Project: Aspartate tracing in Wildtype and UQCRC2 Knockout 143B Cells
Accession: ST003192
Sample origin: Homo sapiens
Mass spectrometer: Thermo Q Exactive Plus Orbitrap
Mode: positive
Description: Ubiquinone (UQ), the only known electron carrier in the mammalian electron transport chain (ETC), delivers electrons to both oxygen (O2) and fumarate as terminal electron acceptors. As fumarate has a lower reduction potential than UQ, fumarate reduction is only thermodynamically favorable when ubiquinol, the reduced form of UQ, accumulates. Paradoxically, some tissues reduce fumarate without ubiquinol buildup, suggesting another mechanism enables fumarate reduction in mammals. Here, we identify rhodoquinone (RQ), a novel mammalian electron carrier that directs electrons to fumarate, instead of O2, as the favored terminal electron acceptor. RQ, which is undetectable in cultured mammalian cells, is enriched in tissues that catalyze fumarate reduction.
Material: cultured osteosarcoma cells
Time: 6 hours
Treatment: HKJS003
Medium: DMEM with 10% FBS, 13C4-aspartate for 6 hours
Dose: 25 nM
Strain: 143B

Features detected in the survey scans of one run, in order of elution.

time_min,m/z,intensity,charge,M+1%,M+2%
5.74,174.014,1.1e5,-,-,-
5.74,337.072,9.4e4,-,-,-
5.74,177.134,8.2e4,-,-,-
5.74,417.065,6.4e4,-,-,-
5.74,267.108,6.4e4,-,-,-
5.74,536.164,5.3e4,-,-,-
5.74,173.128,5.0e4,-,-,-
5.74,85.011,5.0e4,-,-,-
5.74,339.067,4.9e4,-,-,-
5.74,86.088,4.9e4,-,-,-
5.74,262.180,4.0e4,-,-,-
5.74,181.059,3.2e4,-,-,-
5.77,186.185,8.1e4,-,-,-
5.77,385.101,6.4e4,-,-,-
5.77,226.180,5.7e4,-,-,-
5.77,432.164,5.6e4,-,-,-
5.77,149.026,3.8e4,-,-,-
5.79,118.091,2.2e5,-,-,-
5.79,157.097,1.2e5,-,-,-
5.79,150.051,9.3e4,-,-,-
5.79,156.050,4.8e4,-,-,-
5.79,186.149,4.4e4,-,-,-
5.79,134.060,3.7e4,-,-,-
5.79,187.122,3.2e4,-,-,-
5.82,151.055,6.5e4,-,-,-
5.82,105.037,5.9e4,-,-,-
5.82,377.010,5.0e4,-,-,-
5.82,262.128,3.7e4,-,-,-
5.82,199.175,3.4e4,-,-,-
5.84,141.066,2.6e5,-,-,-
5.84,132.081,2.1e5,-,-,-
5.84,190.107,2.0e5,-,-,-
5.84,151.058,1.5e5,-,-,-
5.84,127.073,1.4e5,-,-,-
5.84,170.060,1.4e5,-,-,-
5.84,243.053,1.1e5,-,-,-
5.84,164.092,1.0e5,-,-,-
5.84,188.079,6.6e4,-,-,-
5.84,355.028,4.7e4,-,-,-
5.84,160.075,4.0e4,-,-,-
5.84,137.071,3.9e4,-,-,-
5.84,330.072,3.6e4,-,-,-
5.84,204.138,3.4e4,-,-,-
5.84,82.066,3.0e4,-,-,-
5.86,227.079,1.8e5,-,-,-
5.86,212.108,7.3e4,-,-,-
5.86,260.193,6.2e4,-,-,-
5.86,183.095,5.2e4,-,-,-
5.86,235.205,4.7e4,-,-,-
5.86,206.094,4.0e4,-,-,-
5.86,304.190,4.0e4,-,-,-
5.86,281.247,3.6e4,-,-,-
5.86,95.049,3.6e4,-,-,-
5.86,175.119,3.3e4,-,-,-
5.86,129.070,3.3e4,-,-,-
5.89,134.031,6.9e4,-,-,-
5.89,115.054,6.1e4,-,-,-
5.89,143.073,5.0e4,-,-,-
5.89,157.170,3.9e4,-,-,-
5.89,242.284,3.0e4,-,-,-
5.91,194.022,1.1e5,-,-,-
5.91,189.067,4.6e4,-,-,-
5.91,222.148,4.2e4,-,-,-
5.91,274.216,3.6e4,-,-,-
5.94,84.045,2.7e5,-,-,-
5.94,172.060,2.2e5,-,-,-
5.94,211.069,1.9e5,1,18,-
5.94,249.061,1.7e5,-,-,-
5.94,117.057,5.6e4,-,-,-
5.94,142.065,4.1e4,-,-,-
5.94,217.107,3.5e4,-,-,-
5.96,147.065,9.5e4,-,-,-
5.96,246.108,7.8e4,-,-,-
5.96,140.107,6.0e4,-,-,-
5.96,166.107,5.5e4,-,-,-
5.96,196.097,4.7e4,-,-,-
5.96,280.096,4.3e4,-,-,-
5.96,105.954,4.2e4,-,-,-
5.96,367.197,4.1e4,-,-,-
5.96,184.133,4.1e4,-,-,-
5.96,265.034,3.9e4,-,-,-
5.96,227.043,3.8e4,-,-,-
5.96,663.452,3.4e4,-,-,-
5.96,177.091,3.2e4,-,-,-
5.98,322.186,3.3e4,-,-,-
5.98,140.070,3.0e4,-,-,-
6.01,129.066,9.4e4,-,-,-
6.01,171.076,6.0e4,-,-,-
6.01,124.052,3.1e4,-,-,-
6.03,178.086,1.1e5,-,-,-
6.03,145.985,6.0e4,-,-,-
6.03,139.112,5.0e4,-,-,-
6.03,122.096,4.1e4,-,-,-
6.03,393.297,3.9e4,-,-,-
6.03,210.112,3.6e4,-,-,-
6.03,142.948,3.1e4,-,-,-
6.06,138.055,1.5e5,-,-,-
6.06,282.119,8.1e4,-,-,-
6.06,488.394,3.7e4,-,-,-
6.06,104.037,3.4e4,-,-,-
6.06,166.097,2.9e4,-,-,-
6.08,227.063,6.0e4,-,-,-
6.08,280.090,5.0e4,-,-,-
6.08,148.060,4.5e4,-,-,-
6.08,241.081,4.3e4,-,-,-
6.08,214.180,3.2e4,-,-,-
6.08,251.185,3.0e4,-,-,-
6.08,339.263,2.7e4,-,-,-
6.11,170.117,1.1e5,-,-,-
6.11,176.037,6.9e4,-,-,-
6.11,158.027,5.1e4,-,-,-
6.11,141.983,4.6e4,-,-,-
6.11,304.175,3.6e4,-,-,-
6.11,165.102,3.6e4,-,-,-
6.11,199.096,3.3e4,-,-,-
6.11,206.190,3.1e4,-,-,-
6.11,264.195,3.0e4,-,-,-
6.13,258.108,2.3e5,-,-,-
6.13,124.041,5.7e4,-,-,-
6.13,204.134,4.5e4,-,-,-
6.13,165.091,3.7e4,-,-,-
6.15,192.024,1.0e5,-,-,-
6.15,403.111,5.3e4,-,-,-
6.15,341.181,3.7e4,-,-,-
6.15,119.016,3.4e4,-,-,-
6.15,369.428,2.9e4,-,-,-
6.18,112.051,1.3e5,-,-,-
6.18,205.118,5.9e4,-,-,-
6.18,122.071,4.2e4,-,-,-
6.18,161.132,3.9e4,-,-,-
6.18,121.028,3.5e4,-,-,-
6.18,223.096,3.0e4,-,-,-
6.20,228.098,4.6e4,-,-,-
6.20,140.047,4.3e4,-,-,-
6.20,166.975,3.7e4,-,-,-
6.20,708.509,2.7e4,-,-,-
6.23,93.045,1.2e5,-,-,-
6.23,275.090,8.2e4,-,-,-
6.23,144.927,4.7e4,-,-,-
6.23,185.128,3.4e4,-,-,-
6.23,166.097,3.0e4,-,-,-
6.23,168.077,2.9e4,-,-,-
6.25,212.033,6.1e4,-,-,-
6.25,295.128,5.0e4,-,-,-
6.25,116.962,4.9e4,-,-,-
6.25,137.060,2.9e4,-,-,-
6.28,128.953,1.0e5,-,-,-
6.28,270.214,5.3e4,-,-,-
6.28,171.157,5.2e4,-,-,-
6.28,287.080,3.4e4,-,-,-
6.28,226.107,3.4e4,-,-,-
6.28,213.184,3.0e4,-,-,-
6.30,261.144,1.1e5,-,-,-
6.30,276.118,5.1e4,-,-,-
6.30,242.284,2.6e4,-,-,-
6.32,185.110,2.5e5,-,-,-
6.32,213.138,6.5e4,-,-,-
6.32,141.138,4.1e4,-,-,-
6.32,151.112,3.2e4,-,-,-
6.32,127.112,3.1e4,-,-,-
6.35,148.097,1.9e5,-,-,-
6.35,156.158,1.7e5,-,-,-
6.35,143.118,8.8e4,-,-,-
6.35,157.170,5.8e4,-,-,-
6.35,75.094,4.8e4,-,-,-
6.35,137.107,3.7e4,-,-,-
6.35,282.279,3.6e4,-,-,-
6.35,186.221,3.1e4,-,-,-
6.37,158.117,5.8e4,-,-,-
6.37,74.024,3.8e4,-,-,-
6.37,611.183,2.9e4,-,-,-
6.37,255.195,2.8e4,-,-,-
6.37,195.101,2.6e4,-,-,-
6.40,182.048,9.3e4,-,-,-
6.40,157.061,6.4e4,-,-,-
6.40,286.958,3.2e4,-,-,-
6.42,429.278,2.7e4,-,-,-
6.45,112.100,8.1e4,-,-,-
6.45,97.040,3.6e4,-,-,-
6.45,136.084,3.5e4,-,-,-
6.45,280.096,3.5e4,-,-,-
6.47,288.202,7.2e4,-,-,-
6.47,126.055,6.6e4,-,-,-
6.47,352.305,4.0e4,-,-,-
6.47,522.596,3.1e4,-,-,-
6.47,130.142,2.5e4,-,-,-
6.47,168.065,2.4e4,-,-,-
6.49,84.081,1.5e5,-,-,-
6.49,118.082,1.3e5,-,-,-
6.49,160.108,8.0e4,-,-,-
6.49,373.137,6.1e4,-,-,-
6.49,489.397,4.7e4,-,-,-
6.49,260.053,4.4e4,-,-,-
6.49,139.086,3.5e4,-,-,-
6.49,227.164,3.1e4,-,-,-
6.49,198.149,3.1e4,-,-,-
6.49,114.104,3.1e4,-,-,-
6.49,543.338,2.9e4,-,-,-
6.49,173.092,2.6e4,-,-,-
6.52,244.079,2.3e5,-,-,-
